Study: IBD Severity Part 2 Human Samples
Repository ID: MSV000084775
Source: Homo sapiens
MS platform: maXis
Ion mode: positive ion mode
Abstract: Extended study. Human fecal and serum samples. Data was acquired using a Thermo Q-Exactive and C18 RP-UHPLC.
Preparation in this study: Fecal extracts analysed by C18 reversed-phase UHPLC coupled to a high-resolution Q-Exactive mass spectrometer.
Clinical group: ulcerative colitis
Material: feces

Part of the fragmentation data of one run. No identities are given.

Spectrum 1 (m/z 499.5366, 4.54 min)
(133.0786 1.00); (89.0550 0.68); (177.1033 0.53); (166.0816 0.44); (144.0690 0.41); (124.0740 0.27); (188.0939 0.25); (102.0620 0.23); (146.0858 0.23); (221.1265 0.19); (73.0247 0.14); (210.1063 0.14); (437.2131 0.12); (232.1167 0.12); (137.0559 0.12); (162.1037 0.11); (80.0504 0.10); (168.0988 0.10); (497.9915 0.08); (497.7410 0.08); (481.2335 0.08); (87.0391 0.08).

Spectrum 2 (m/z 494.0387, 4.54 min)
(133.0794 1.00); (89.0551 0.63); (177.1034 0.44); (124.0740 0.37); (102.0621 0.35); (144.0693 0.32); (166.0818 0.27); (146.0861 0.18); (155.0913 0.16); (188.0943 0.15); (80.0506 0.14); (221.1285 0.13); (73.0251 0.10); (210.1061 0.09); (87.0393 0.09); (393.1880 0.08); (232.1163 0.08); (437.2145 0.08); (134.0821 0.07); (481.2347 0.07); (111.0674 0.06); (178.1066 0.06).

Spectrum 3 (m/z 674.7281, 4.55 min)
(133.0801 1.00); (177.1044 0.59); (89.0562 0.57); (673.0131 0.44); (166.0826 0.44); (188.0951 0.38); (672.6760 0.35); (144.0705 0.34); (210.1062 0.24); (221.1290 0.21); (124.0748 0.20); (232.1191 0.18); (146.0869 0.16); (102.0629 0.13); (155.0927 0.11); (254.1305 0.10); (87.0405 0.10); (265.1530 0.09); (199.1165 0.09); (134.0837 0.08); (117.0852 0.07); (131.0643 0.07).

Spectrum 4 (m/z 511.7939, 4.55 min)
(133.0798 1.00); (510.2549 0.76); (89.0560 0.67); (144.0706 0.59); (177.1047 0.56); (166.0830 0.46); (124.0750 0.28); (188.0949 0.27); (102.0633 0.23); (210.1074 0.21); (221.1301 0.19); (232.1181 0.16); (146.0881 0.15); (254.1306 0.13); (481.2401 0.13); (437.2172 0.13); (80.0509 0.11); (509.0004 0.10); (509.2528 0.10); (87.0411 0.10); (168.1004 0.10); (349.1682 0.09).

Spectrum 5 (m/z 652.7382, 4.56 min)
(133.0802 1.00); (177.1042 0.65); (89.0559 0.45); (124.0751 0.38); (221.1288 0.29); (155.0919 0.26); (102.0631 0.24); (199.1167 0.17); (146.0874 0.15); (166.0832 0.11); (168.0993 0.10); (80.0513 0.09); (210.1073 0.09); (188.0942 0.08); (131.0651 0.07); (175.0875 0.07); (117.0848 0.07); (243.1394 0.06); (144.0696 0.06); (265.1535 0.06); (232.1203 0.06); (87.0409 0.05).

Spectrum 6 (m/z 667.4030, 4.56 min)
(133.0802 1.00); (177.1046 0.66); (89.0558 0.50); (155.0925 0.28); (221.1289 0.27); (124.0749 0.24); (146.0876 0.18); (102.0632 0.17); (199.1161 0.16); (166.0822 0.15); (144.0710 0.15); (188.0957 0.14); (210.1069 0.13); (168.0993 0.11); (254.1322 0.10); (131.0643 0.10); (232.1194 0.09); (265.1513 0.08); (175.0877 0.07); (243.1411 0.06); (80.0514 0.06); (117.0853 0.06).

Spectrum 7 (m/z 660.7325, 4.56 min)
(133.0802 1.00); (177.1047 0.52); (166.0832 0.45); (89.0564 0.44); (144.0706 0.32); (188.0947 0.32); (124.0757 0.22); (210.1082 0.17); (221.1276 0.17); (146.0860 0.16); (155.0938 0.14); (232.1195 0.12); (102.0640 0.11); (199.1157 0.09); (87.0401 0.09); (117.0850 0.09); (168.0995 0.08); (131.0646 0.08); (437.2181 0.07); (134.0831 0.07); (254.1299 0.07); (658.3387 0.06).

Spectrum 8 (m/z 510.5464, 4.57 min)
(133.0801 1.00); (89.0558 0.76); (102.0632 0.48); (177.1050 0.46); (124.0751 0.41); (144.0710 0.27); (166.0833 0.25); (80.0514 0.23); (188.0946 0.16); (146.0880 0.15); (221.1286 0.13); (73.0253 0.12); (155.0934 0.10); (87.0401 0.09); (210.1099 0.09); (168.0997 0.08); (232.1209 0.08); (134.0835 0.07); (437.2139 0.06); (111.0674 0.06); (178.1070 0.05); (175.0878 0.05).

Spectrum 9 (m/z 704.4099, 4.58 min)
(702.3791 1.00); (133.0833 0.91); (702.0412 0.72); (702.7118 0.67); (177.1084 0.67); (166.0860 0.53); (188.0993 0.49); (144.0743 0.48); (89.0582 0.42); (210.1121 0.39); (254.1374 0.21); (232.1252 0.20); (221.1337 0.19); (276.1478 0.17); (124.0785 0.16); (117.0888 0.15); (155.0952 0.14); (265.1573 0.13); (701.3771 0.10); (168.1029 0.10); (243.1439 0.10); (235.7875 0.10).

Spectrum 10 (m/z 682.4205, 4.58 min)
(133.0830 1.00); (177.1084 0.69); (89.0579 0.43); (155.0953 0.28); (221.1342 0.27); (124.0782 0.26); (102.0656 0.18); (146.0903 0.15); (199.1207 0.14); (188.1002 0.13); (166.0872 0.12); (265.1590 0.11); (144.0737 0.10); (117.0882 0.10); (80.0529 0.10); (87.0423 0.09); (210.1131 0.09); (243.1477 0.08); (168.1043 0.08); (175.0914 0.07); (232.1259 0.07); (134.0865 0.07).

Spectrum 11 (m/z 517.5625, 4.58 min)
(133.0830 1.00); (89.0580 0.64); (177.1088 0.54); (124.0782 0.35); (144.0735 0.32); (166.0868 0.29); (102.0655 0.27); (146.0910 0.22); (188.0998 0.19); (80.0531 0.14); (221.1331 0.13); (73.0276 0.13); (210.1124 0.10); (168.1049 0.08); (155.0960 0.08); (393.2021 0.07); (232.1252 0.07); (134.0864 0.06); (481.2516 0.06); (87.0420 0.06); (175.0891 0.06); (437.2258 0.06).

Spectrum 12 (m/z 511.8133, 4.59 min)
(133.0832 1.00); (89.0579 0.67); (102.0657 0.44); (177.1089 0.44); (124.0780 0.43); (80.0528 0.26); (146.0906 0.18); (155.0961 0.15); (73.0267 0.13); (87.0424 0.12); (144.0739 0.11); (166.0855 0.09); (221.1345 0.07); (188.0989 0.07); (111.0707 0.06); (134.0867 0.05); (131.0674 0.05); (117.0867 0.04); (210.1127 0.04); (178.1110 0.04); (175.0918 0.03); (137.0611 0.03).

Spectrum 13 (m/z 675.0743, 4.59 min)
(133.0826 1.00); (177.1091 0.64); (89.0588 0.41); (144.0736 0.37); (166.0868 0.30); (124.0781 0.29); (232.1246 0.23); (146.0911 0.22); (155.0949 0.22); (221.1357 0.22); (188.0980 0.18); (199.1205 0.12); (210.1120 0.12); (102.0636 0.11); (254.1374 0.11); (131.0680 0.11); (168.1025 0.09); (393.2028 0.07); (103.0364 0.07); (287.1427 0.07); (349.1762 0.06); (178.1118 0.06).

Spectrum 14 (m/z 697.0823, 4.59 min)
(133.0830 1.00); (177.1085 0.69); (89.0578 0.44); (221.1338 0.28); (155.0959 0.23); (124.0781 0.23); (166.0869 0.20); (199.1203 0.20); (188.0991 0.19); (144.0736 0.16); (146.0909 0.15); (102.0655 0.14); (210.1128 0.13); (265.1590 0.11); (168.1034 0.10); (87.0423 0.09); (232.1241 0.09); (134.0867 0.08); (254.1364 0.08); (190.1149 0.07); (243.1452 0.07); (309.1828 0.06).

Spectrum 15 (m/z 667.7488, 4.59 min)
(133.0829 1.00); (177.1087 0.64); (89.0579 0.52); (155.0945 0.25); (199.1198 0.23); (102.0656 0.22); (221.1324 0.19); (124.0769 0.16); (146.0903 0.14); (175.0931 0.10); (265.1572 0.09); (87.0416 0.08); (168.1026 0.08); (131.0677 0.06); (134.0889 0.06); (303.1682 0.06); (113.0555 0.06); (210.1111 0.05); (142.0919 0.05); (188.1013 0.05); (544.7937 0.05); (200.1231 0.05).

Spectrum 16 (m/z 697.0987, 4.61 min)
(133.0850 1.00); (177.1108 0.70); (89.0588 0.49); (155.0977 0.31); (146.0929 0.24); (124.0798 0.24); (221.1358 0.24); (102.0670 0.19); (199.1247 0.16); (166.0887 0.13); (188.1021 0.11); (87.0434 0.10); (175.0933 0.10); (168.1059 0.10); (131.0688 0.09); (232.1271 0.08); (265.1635 0.08); (144.0746 0.08); (117.0908 0.08); (243.1506 0.08); (210.1158 0.08); (178.1135 0.07).

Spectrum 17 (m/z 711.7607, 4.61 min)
(133.0847 1.00); (177.1112 0.72); (89.0588 0.47); (155.0980 0.33); (221.1366 0.22); (124.0788 0.19); (199.1241 0.18); (102.0664 0.17); (146.0931 0.16); (166.0897 0.14); (188.1033 0.12); (144.0757 0.12); (265.1643 0.10); (243.1512 0.10); (210.1157 0.10); (168.1052 0.10); (87.0431 0.09); (232.1273 0.09); (175.0942 0.08); (117.0912 0.07); (254.1418 0.07); (190.1181 0.06).

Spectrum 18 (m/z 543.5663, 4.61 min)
(133.0849 1.00); (89.0591 0.55); (177.1107 0.53); (144.0758 0.45); (166.0891 0.41); (188.1017 0.33); (124.0799 0.26); (102.0667 0.20); (221.1374 0.18); (210.1153 0.15); (146.0932 0.14); (232.1284 0.13); (80.0538 0.11); (155.0975 0.11); (168.1063 0.10); (87.0437 0.09); (254.1415 0.08); (525.2855 0.08); (349.1794 0.07); (265.1623 0.07); (437.2326 0.07); (73.0281 0.06).

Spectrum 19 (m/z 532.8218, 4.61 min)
(133.0849 1.00); (89.0592 0.62); (177.1109 0.49); (124.0799 0.36); (102.0665 0.33); (146.0925 0.17); (80.0540 0.17); (73.0283 0.15); (155.0983 0.14); (166.0890 0.14); (144.0765 0.12); (87.0437 0.10); (221.1366 0.10); (188.1017 0.07); (134.0886 0.06); (168.1066 0.05); (131.0683 0.05); (175.0934 0.04); (210.1154 0.04); (117.0903 0.04); (199.1228 0.04); (111.0732 0.03).

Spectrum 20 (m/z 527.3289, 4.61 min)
(133.0850 1.00); (89.0593 0.52); (177.1113 0.46); (124.0798 0.42); (102.0669 0.30); (144.0758 0.25); (166.0895 0.24); (221.1370 0.17); (146.0922 0.15); (73.0276 0.14); (155.0977 0.14); (188.1016 0.14); (80.0540 0.13); (168.1061 0.08); (87.0437 0.08); (525.2889 0.08); (210.1145 0.07); (437.2319 0.07); (117.0909 0.06); (265.1647 0.06); (134.0874 0.06); (199.1234 0.06).

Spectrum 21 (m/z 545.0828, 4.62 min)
(133.0862 1.00); (89.0599 0.57); (177.1125 0.52); (102.0676 0.37); (124.0808 0.37); (155.0995 0.18); (146.0940 0.17); (144.0770 0.17); (166.0900 0.15); (80.0544 0.15); (221.1388 0.13); (188.1037 0.09); (73.0287 0.09); (87.0445 0.07); (210.1172 0.07); (134.0888 0.06); (131.0697 0.06); (175.0945 0.06); (168.1067 0.05); (199.1262 0.05); (543.5473 0.05); (543.2966 0.05).

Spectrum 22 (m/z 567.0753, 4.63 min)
(565.5615 1.00); (565.3093 0.93); (133.0866 0.26); (166.0905 0.21); (177.1125 0.17); (144.0774 0.17); (188.1040 0.16); (89.0600 0.14); (210.1170 0.10); (232.1298 0.08); (221.1380 0.07); (564.0577 0.07); (254.1434 0.07); (563.8079 0.06); (564.3083 0.06); (276.1561 0.04); (559.7973 0.04).

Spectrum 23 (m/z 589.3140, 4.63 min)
(464.2188 1.00); (465.2253 0.88); (466.2339 0.77); (467.2381 0.21); (421.2379 0.20); (348.2083 0.18); (406.2133 0.17); (299.1401 0.16); (392.1985 0.12); (346.1928 0.09); (447.2162 0.07); (405.2036 0.06); (422.2378 0.05); (343.1658 0.05); (349.2117 0.05); (301.1549 0.04); (333.1847 0.04); (407.2162 0.04); (468.2436 0.03); (393.2005 0.03); (571.2914 0.03); (347.1950 0.02).

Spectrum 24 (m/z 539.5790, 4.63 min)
(133.0861 1.00); (89.0597 0.51); (177.1124 0.42); (124.0806 0.35); (144.0773 0.31); (102.0681 0.27); (166.0901 0.24); (146.0939 0.18); (80.0544 0.13); (188.1030 0.12); (221.1387 0.12); (155.0998 0.10); (73.0282 0.07); (168.1068 0.07); (481.2618 0.07); (210.1172 0.06); (87.0434 0.05); (349.1823 0.05); (525.2864 0.05); (393.2065 0.05); (437.2383 0.05); (175.0961 0.05).

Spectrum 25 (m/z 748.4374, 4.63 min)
(133.0859 1.00); (177.1133 0.58); (746.4182 0.48); (188.1035 0.46); (89.0602 0.42); (166.0899 0.40); (221.1387 0.36); (746.7629 0.36); (144.0768 0.36); (210.1177 0.27); (232.1293 0.27); (746.0809 0.22); (254.1439 0.20); (155.0989 0.18); (146.0948 0.15); (243.1495 0.15); (199.1253 0.14); (276.1575 0.12); (117.0908 0.11); (124.0812 0.11); (265.1660 0.11); (219.1214 0.10).

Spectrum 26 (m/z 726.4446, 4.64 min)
(133.0859 1.00); (177.1132 0.71); (89.0601 0.50); (221.1381 0.30); (155.0992 0.29); (146.0943 0.27); (124.0811 0.26); (199.1258 0.25); (102.0681 0.20); (168.1074 0.14); (144.0769 0.12); (188.1040 0.11); (243.1522 0.11); (175.0961 0.10); (166.0895 0.10); (232.1309 0.10); (134.0894 0.09); (265.1672 0.09); (87.0437 0.09); (131.0714 0.09); (178.1149 0.09); (210.1174 0.08).

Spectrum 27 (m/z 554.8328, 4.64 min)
(133.0860 1.00); (89.0599 0.58); (177.1125 0.52); (124.0809 0.35); (102.0679 0.35); (166.0905 0.18); (155.0993 0.17); (146.0941 0.16); (144.0775 0.15); (80.0548 0.14); (221.1386 0.14); (73.0287 0.10); (188.1036 0.10); (87.0441 0.09); (199.1260 0.07); (168.1075 0.07); (210.1168 0.07); (134.0890 0.06); (131.0702 0.06); (232.1304 0.06); (175.0962 0.05); (265.1645 0.04).

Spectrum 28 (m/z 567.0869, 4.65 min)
(133.0872 1.00); (89.0606 0.57); (177.1141 0.53); (124.0820 0.35); (102.0682 0.33); (166.0922 0.27); (144.0782 0.24); (146.0953 0.20); (188.1051 0.19); (155.1009 0.18); (565.3154 0.16); (565.5665 0.15); (221.1408 0.15); (80.0555 0.11); (232.1316 0.11); (210.1187 0.09); (87.0446 0.09); (168.1084 0.08); (73.0291 0.08); (199.1274 0.08); (254.1449 0.06); (134.0906 0.06).

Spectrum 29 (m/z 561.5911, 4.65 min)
(133.0872 1.00); (177.1139 0.52); (89.0607 0.51); (124.0819 0.33); (144.0782 0.30); (102.0686 0.29); (166.0913 0.23); (188.1053 0.19); (221.1407 0.16); (146.0951 0.15); (80.0553 0.13); (155.1005 0.13); (87.0444 0.10); (210.1182 0.10); (232.1316 0.10); (73.0289 0.07); (199.1277 0.06); (168.1081 0.06); (393.2135 0.06); (254.1445 0.05); (175.0965 0.05); (437.2437 0.05).

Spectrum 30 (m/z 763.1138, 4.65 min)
(763.1064 1.00); (133.0875 0.53); (177.1140 0.25); (89.0606 0.24); (166.0929 0.23); (210.1183 0.16); (221.1414 0.15); (188.1054 0.14); (232.1320 0.13); (761.4457 0.13); (144.0786 0.12); (761.1094 0.11); (124.0820 0.10); (760.7591 0.09); (265.1679 0.08); (155.1006 0.08); (254.1454 0.07); (146.0953 0.06); (243.1540 0.06); (298.1722 0.05); (131.0703 0.05); (276.1580 0.04).

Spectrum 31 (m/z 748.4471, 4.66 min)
(133.0871 1.00); (177.1143 0.68); (166.0924 0.40); (188.1057 0.36); (89.0605 0.36); (221.1403 0.31); (210.1182 0.28); (144.0789 0.27); (124.0822 0.23); (232.1325 0.18); (254.1468 0.14); (146.0949 0.14); (87.0431 0.13); (243.1535 0.12); (199.1273 0.12); (155.1005 0.12); (265.1660 0.10); (746.4215 0.07); (117.0919 0.07); (175.0905 0.06); (113.0620 0.06); (134.0888 0.06).

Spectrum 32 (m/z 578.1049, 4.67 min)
(133.0820 1.00); (89.0570 0.53); (177.1071 0.52); (124.0772 0.39); (102.0646 0.34); (146.0898 0.20); (155.0948 0.19); (144.0727 0.16); (166.0854 0.15); (221.1324 0.14); (80.0525 0.11); (87.0416 0.11); (188.0979 0.10); (73.0263 0.08); (168.1016 0.08); (199.1194 0.07); (210.1109 0.06); (131.0664 0.06); (134.0852 0.06); (232.1227 0.06); (576.5507 0.06); (117.0880 0.05).

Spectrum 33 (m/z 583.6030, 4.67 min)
(133.0821 1.00); (177.1074 0.58); (89.0572 0.54); (144.0727 0.39); (166.0857 0.34); (124.0773 0.32); (188.0977 0.25); (102.0647 0.24); (221.1323 0.18); (146.0898 0.18); (210.1107 0.16); (155.0946 0.15); (232.1222 0.12); (80.0524 0.11); (254.1350 0.09); (87.0417 0.09); (168.1012 0.08); (131.0658 0.07); (73.0265 0.07); (134.0858 0.06); (175.0863 0.06); (199.1190 0.06).

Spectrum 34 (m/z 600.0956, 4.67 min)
(598.5624 1.00); (133.0818 0.85); (598.3127 0.84); (177.1074 0.62); (166.0855 0.56); (144.0729 0.51); (89.0571 0.48); (188.0978 0.43); (210.1102 0.32); (232.1229 0.29); (254.1354 0.25); (124.0774 0.20); (221.1315 0.20); (146.0898 0.16); (102.0649 0.12); (593.0554 0.08); (597.0574 0.08); (569.3010 0.08); (265.1533 0.08); (87.0417 0.08); (235.7856 0.07); (276.1479 0.07).

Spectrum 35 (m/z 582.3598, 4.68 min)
(133.0821 1.00); (89.0571 0.61); (177.1071 0.54); (124.0770 0.42); (102.0644 0.31); (144.0726 0.30); (166.0858 0.26); (146.0901 0.21); (188.0975 0.20); (210.1105 0.15); (221.1319 0.15); (155.0948 0.15); (80.0521 0.12); (232.1227 0.11); (87.0412 0.08); (265.1572 0.07); (73.0265 0.07); (254.1362 0.07); (134.0862 0.07); (168.1029 0.07); (437.2226 0.06); (199.1196 0.06).

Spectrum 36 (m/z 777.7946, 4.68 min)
(133.0822 1.00); (177.1069 0.69); (89.0568 0.46); (188.0978 0.44); (166.0850 0.37); (144.0728 0.36); (221.1312 0.26); (210.1117 0.20); (232.1244 0.18); (265.1571 0.17); (146.0888 0.16); (254.1336 0.15); (775.7488 0.14); (776.0942 0.13); (199.1213 0.13); (155.0950 0.12); (87.0420 0.11); (102.0644 0.10); (775.4177 0.10); (134.0860 0.09); (298.1577 0.09); (222.1354 0.08).

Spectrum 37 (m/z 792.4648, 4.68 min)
(133.0820 1.00); (177.1069 0.83); (89.0568 0.64); (188.0978 0.59); (166.0848 0.46); (210.1101 0.37); (232.1223 0.37); (790.7672 0.34); (144.0723 0.31); (221.1327 0.27); (790.4279 0.26); (254.1361 0.21); (124.0779 0.17); (155.0948 0.14); (199.1208 0.14); (265.1578 0.14); (309.1829 0.12); (131.0659 0.11); (168.1016 0.10); (276.1506 0.10); (146.0877 0.10); (298.1597 0.10).

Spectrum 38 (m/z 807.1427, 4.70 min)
(133.0759 1.00); (177.0979 0.53); (188.0875 0.39); (89.0527 0.37); (210.1005 0.31); (166.0776 0.27); (805.0601 0.24); (221.1219 0.22); (232.1121 0.20); (144.0650 0.18); (254.1221 0.18); (199.1120 0.17); (265.1418 0.13); (155.0867 0.13); (175.0804 0.13); (805.4017 0.13); (276.1336 0.13); (102.0592 0.12); (243.1299 0.11); (117.0832 0.10); (124.0737 0.10); (87.0377 0.09).

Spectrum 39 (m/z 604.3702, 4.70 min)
(133.0754 1.00); (89.0528 0.65); (177.0986 0.58); (144.0657 0.39); (124.0709 0.37); (166.0773 0.33); (102.0597 0.26); (146.0822 0.23); (188.0887 0.21); (221.1203 0.20); (210.1000 0.17); (155.0868 0.17); (232.1109 0.14); (87.0376 0.10); (168.0944 0.10); (80.0481 0.10); (254.1233 0.08); (134.0787 0.08); (199.1090 0.07); (178.1016 0.07); (131.0605 0.06); (393.1809 0.06).

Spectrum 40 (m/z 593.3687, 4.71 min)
(133.0757 1.00); (89.0527 0.62); (177.0985 0.50); (124.0708 0.41); (144.0651 0.36); (166.0772 0.29); (102.0597 0.29); (591.2692 0.25); (188.0890 0.21); (221.1200 0.21); (155.0869 0.20); (146.0829 0.17); (466.1949 0.15); (210.1004 0.14); (87.0371 0.11); (80.0483 0.11); (590.2589 0.10); (168.0943 0.10); (232.1119 0.09); (175.0796 0.08); (254.1235 0.08); (134.0784 0.08).

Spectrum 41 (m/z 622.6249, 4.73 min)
(133.0828 1.00); (177.1079 0.58); (89.0577 0.49); (124.0776 0.35); (102.0654 0.28); (155.0956 0.19); (221.1327 0.19); (146.0902 0.18); (166.0863 0.15); (144.0734 0.14); (188.0991 0.11); (199.1206 0.10); (87.0420 0.10); (80.0527 0.09); (168.1031 0.09); (210.1120 0.09); (131.0668 0.07); (134.0865 0.06); (117.0879 0.06); (73.0266 0.06); (175.0920 0.06); (232.1236 0.05).

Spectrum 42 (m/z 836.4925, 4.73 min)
(133.0825 1.00); (177.1084 0.73); (89.0575 0.53); (188.0991 0.51); (166.0862 0.46); (210.1113 0.41); (221.1346 0.41); (254.1378 0.32); (144.0730 0.27); (265.1583 0.23); (232.1244 0.21); (834.7965 0.19); (298.1609 0.18); (199.1201 0.17); (834.4491 0.16); (117.0885 0.16); (124.0767 0.16); (219.1161 0.14); (243.1462 0.13); (309.1810 0.12); (131.0663 0.11); (102.0639 0.11).

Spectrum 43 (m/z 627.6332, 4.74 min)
(133.0917 1.00); (177.1199 0.55); (89.0637 0.51); (124.0863 0.35); (166.0976 0.27); (102.0722 0.26); (144.0830 0.26); (188.1116 0.20); (221.1478 0.20); (146.1004 0.17); (155.1059 0.16); (210.1263 0.15); (199.1338 0.11); (232.1415 0.10); (168.1147 0.09); (80.0578 0.08); (131.0761 0.08); (117.0963 0.06); (87.0481 0.06); (190.1284 0.05); (175.0999 0.05); (254.1536 0.05).

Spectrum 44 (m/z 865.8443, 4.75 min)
(133.0916 1.00); (221.1476 0.61); (89.0635 0.55); (177.1191 0.53); (188.1118 0.47); (166.0977 0.39); (232.1396 0.37); (210.1257 0.36); (864.2070 0.34); (254.1543 0.25); (276.1674 0.24); (144.0823 0.22); (863.8734 0.22); (243.1615 0.21); (265.1745 0.17); (309.2056 0.14); (155.1067 0.14); (397.2669 0.13); (298.1841 0.13); (219.1308 0.12); (131.0762 0.12); (87.0462 0.12).

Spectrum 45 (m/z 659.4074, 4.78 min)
(133.0917 1.00); (177.1202 0.64); (89.0639 0.61); (124.0862 0.38); (166.0974 0.30); (144.0833 0.28); (102.0719 0.24); (188.1108 0.24); (221.1481 0.21); (155.1056 0.19); (146.1000 0.18); (210.1253 0.16); (168.1137 0.11); (232.1401 0.11); (87.0478 0.10); (80.0576 0.08); (199.1342 0.08); (131.0755 0.08); (134.0959 0.08); (254.1532 0.07); (117.0960 0.07); (265.1749 0.07).

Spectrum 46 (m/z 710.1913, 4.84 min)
(133.0897 1.00); (177.1172 0.73); (89.0621 0.49); (124.0846 0.34); (146.0974 0.30); (102.0704 0.30); (221.1446 0.29); (155.1032 0.28); (199.1314 0.18); (168.1120 0.12); (265.1719 0.12); (188.1079 0.10); (166.0938 0.10); (131.0734 0.10); (87.0462 0.10); (80.0569 0.09); (175.1013 0.09); (117.0944 0.09); (243.1592 0.09); (144.0813 0.08); (134.0927 0.06); (190.1254 0.05).

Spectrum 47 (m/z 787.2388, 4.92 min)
(133.0878 1.00); (177.1146 0.69); (89.0609 0.40); (221.1421 0.32); (124.0824 0.26); (199.1284 0.24); (155.1014 0.24); (146.0960 0.20); (243.1555 0.16); (102.0690 0.14); (168.1091 0.14); (265.1684 0.13); (117.0928 0.11); (166.0918 0.10); (175.0979 0.10); (87.0449 0.10); (188.1062 0.10); (131.0719 0.09); (190.1217 0.08); (309.1942 0.08); (144.0786 0.07); (178.1172 0.06).

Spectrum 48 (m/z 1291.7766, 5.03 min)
(1289.3546 1.00); (1290.0298 0.99); (1289.6881 0.97); (177.1035 0.64); (133.0801 0.51); (265.1522 0.42); (221.1277 0.31); (353.1963 0.26); (441.2490 0.25); (397.2206 0.22); (661.3708 0.22); (309.1686 0.21); (529.2902 0.20); (1289.0051 0.20); (89.0560 0.19); (881.5311 0.19); (617.3341 0.18); (161.1105 0.18); (395.2122 0.17); (573.3242 0.15); (243.1466 0.15); (1287.7173 0.14).

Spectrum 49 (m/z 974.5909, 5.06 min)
(133.0794 1.00); (177.1040 0.69); (221.1285 0.36); (89.0558 0.29); (146.0871 0.25); (309.1765 0.21); (265.1552 0.20); (199.1163 0.20); (168.0995 0.18); (117.0869 0.18); (155.0941 0.18); (243.1438 0.16); (131.0652 0.14); (353.2000 0.13); (175.0905 0.13); (219.1113 0.13); (166.0829 0.11); (397.2207 0.11); (161.1081 0.10); (617.3471 0.09); (254.1332 0.09); (232.1193 0.09).

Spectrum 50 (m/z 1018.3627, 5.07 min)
(133.0838 1.00); (177.1080 0.87); (221.1337 0.52); (89.0586 0.48); (265.1602 0.43); (199.1221 0.30); (117.0897 0.28); (309.1862 0.28); (243.1442 0.27); (168.1038 0.26); (201.1090 0.24); (87.0428 0.20); (155.0968 0.19); (146.0908 0.18); (175.0921 0.17); (219.1185 0.17); (254.1343 0.15); (161.1135 0.14); (212.1296 0.12); (353.2122 0.12); (327.1967 0.11); (276.1573 0.10).

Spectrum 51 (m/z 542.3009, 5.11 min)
(162.1111 1.00); (89.0588 0.20); (133.0848 0.11); (73.0279 0.09); (102.0665 0.08); (483.2115 0.07); (163.1142 0.07); (124.0792 0.06); (339.1720 0.05); (80.0540 0.05); (177.1114 0.04); (381.1817 0.04); (103.0375 0.04); (87.0430 0.03); (166.0896 0.03); (144.0760 0.03); (484.2167 0.02).

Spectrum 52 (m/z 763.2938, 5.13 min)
(133.0847 1.00); (89.0584 0.60); (177.1111 0.50); (124.0791 0.45); (166.0888 0.36); (102.0668 0.29); (146.0927 0.28); (144.0741 0.19); (188.1018 0.19); (221.1378 0.16); (73.0278 0.15); (80.0540 0.14); (87.0436 0.14); (155.0966 0.11); (117.0895 0.10); (190.1152 0.09); (254.1407 0.08); (193.1100 0.08); (131.0697 0.07); (168.1028 0.06); (134.0870 0.06); (701.3860 0.05).

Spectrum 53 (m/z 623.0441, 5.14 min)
(133.0860 1.00); (89.0594 0.56); (177.1123 0.55); (124.0807 0.40); (102.0671 0.29); (166.0898 0.27); (146.0944 0.26); (144.0771 0.23); (221.1382 0.18); (188.1022 0.16); (80.0546 0.12); (87.0445 0.12); (155.1002 0.11); (73.0284 0.09); (168.1063 0.09); (254.1431 0.09); (199.1241 0.08); (232.1291 0.08); (210.1157 0.08); (190.1205 0.07); (620.5077 0.07); (134.0894 0.06).

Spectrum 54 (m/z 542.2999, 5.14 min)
(162.1126 1.00); (89.0598 0.27); (133.0858 0.22); (102.0681 0.19); (420.2279 0.12); (177.1105 0.11); (163.1165 0.10); (73.0286 0.10); (124.0802 0.10); (166.0881 0.09); (421.2349 0.08); (137.0621 0.07); (483.2168 0.06); (144.0762 0.06); (339.1744 0.05); (233.0694 0.05); (481.2662 0.05); (362.2252 0.05); (87.0433 0.05); (131.0685 0.05); (251.0797 0.04); (277.0976 0.04).

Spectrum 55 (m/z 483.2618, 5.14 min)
(162.1129 1.00); (424.1776 0.11); (103.0393 0.11); (163.1183 0.09); (322.1480 0.09); (73.0296 0.05); (133.0879 0.04); (425.1879 0.04); (89.0596 0.03); (102.0898 0.03); (252.1025 0.03); (342.1573 0.02).

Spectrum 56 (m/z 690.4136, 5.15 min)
(133.0858 1.00); (177.1125 0.64); (89.0599 0.49); (124.0812 0.33); (146.0945 0.26); (144.0770 0.26); (102.0676 0.25); (166.0901 0.24); (221.1383 0.23); (188.1036 0.15); (232.1278 0.14); (117.0918 0.14); (210.1160 0.12); (87.0440 0.12); (199.1249 0.11); (80.0547 0.10); (155.0987 0.09); (168.1071 0.09); (73.0291 0.09); (131.0706 0.09); (265.1621 0.08); (254.1411 0.08).

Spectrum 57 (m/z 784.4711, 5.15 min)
(133.0858 1.00); (177.1119 0.74); (89.0596 0.57); (221.1377 0.40); (155.0990 0.24); (188.1058 0.22); (168.1064 0.22); (124.0795 0.18); (166.0902 0.16); (235.7973 0.16); (146.0938 0.15); (210.1150 0.14); (254.1455 0.14); (175.0938 0.14); (117.0913 0.13); (309.1930 0.13); (232.1326 0.12); (102.0672 0.11); (144.0784 0.10); (276.1572 0.09); (243.1505 0.09); (178.1180 0.09).

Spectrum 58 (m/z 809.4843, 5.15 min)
(133.0856 1.00); (177.1129 0.87); (221.1387 0.43); (89.0599 0.30); (146.0941 0.28); (124.0815 0.20); (175.0959 0.19); (188.1022 0.15); (210.1177 0.14); (243.1523 0.14); (117.0906 0.12); (73.0660 0.12); (155.1003 0.12); (199.1256 0.12); (166.0906 0.12); (309.1855 0.11); (144.0783 0.11); (794.3416 0.11); (265.1639 0.10); (102.0685 0.10); (439.2399 0.09); (80.0546 0.09).

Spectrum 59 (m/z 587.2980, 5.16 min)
(299.1386 1.00); (89.0597 0.41); (133.0862 0.29); (300.1422 0.20); (73.0285 0.16); (102.0679 0.15); (177.1120 0.12); (124.0800 0.10); (80.0540 0.08); (301.1534 0.07); (144.0765 0.07); (87.0447 0.07); (166.0900 0.06); (251.0816 0.05); (137.0631 0.05); (146.0939 0.04); (233.0712 0.04); (255.1484 0.04); (277.0956 0.04); (188.1030 0.03); (73.0651 0.03); (343.1632 0.03).

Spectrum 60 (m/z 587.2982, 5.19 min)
(299.1385 1.00); (89.0595 0.34); (133.0857 0.32); (300.1423 0.18); (177.1118 0.15); (124.0801 0.14); (144.0764 0.14); (102.0669 0.13); (73.0285 0.12); (80.0554 0.09); (146.0945 0.08); (166.0900 0.07); (58.0418 0.06); (301.1511 0.05); (87.0434 0.05); (188.1026 0.04); (277.0926 0.04); (210.1175 0.04); (233.0728 0.03); (137.0631 0.03); (527.2681 0.03); (393.2090 0.03).

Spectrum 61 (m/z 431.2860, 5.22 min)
(429.2527 1.00); (187.1441 0.60); (256.8862 0.47); (361.0609 0.47); (119.0827 0.45); (378.9049 0.41); (303.1267 0.40).

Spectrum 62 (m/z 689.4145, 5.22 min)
(133.0861 1.00); (177.1118 0.61); (89.0598 0.58); (124.0805 0.49); (102.0672 0.36); (166.0905 0.23); (146.0933 0.23); (221.1375 0.20); (155.0978 0.19); (199.1239 0.18); (188.1033 0.18); (168.1062 0.16); (144.0760 0.13); (131.0698 0.12); (210.1151 0.11); (265.1643 0.11); (117.0900 0.11); (80.0542 0.11); (87.0429 0.10); (73.0292 0.10); (175.0941 0.10); (232.1286 0.09).

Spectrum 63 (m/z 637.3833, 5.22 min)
(133.0852 1.00); (89.0595 0.61); (177.1118 0.54); (124.0808 0.40); (102.0677 0.32); (146.0927 0.28); (166.0900 0.25); (221.1389 0.22); (144.0755 0.22); (168.1061 0.19); (188.1024 0.19); (87.0441 0.19); (155.0990 0.15); (80.0550 0.14); (210.1163 0.13); (232.1324 0.13); (221.1189 0.12); (117.0911 0.12); (73.0279 0.11); (199.1259 0.10); (254.1439 0.08); (175.0945 0.08).
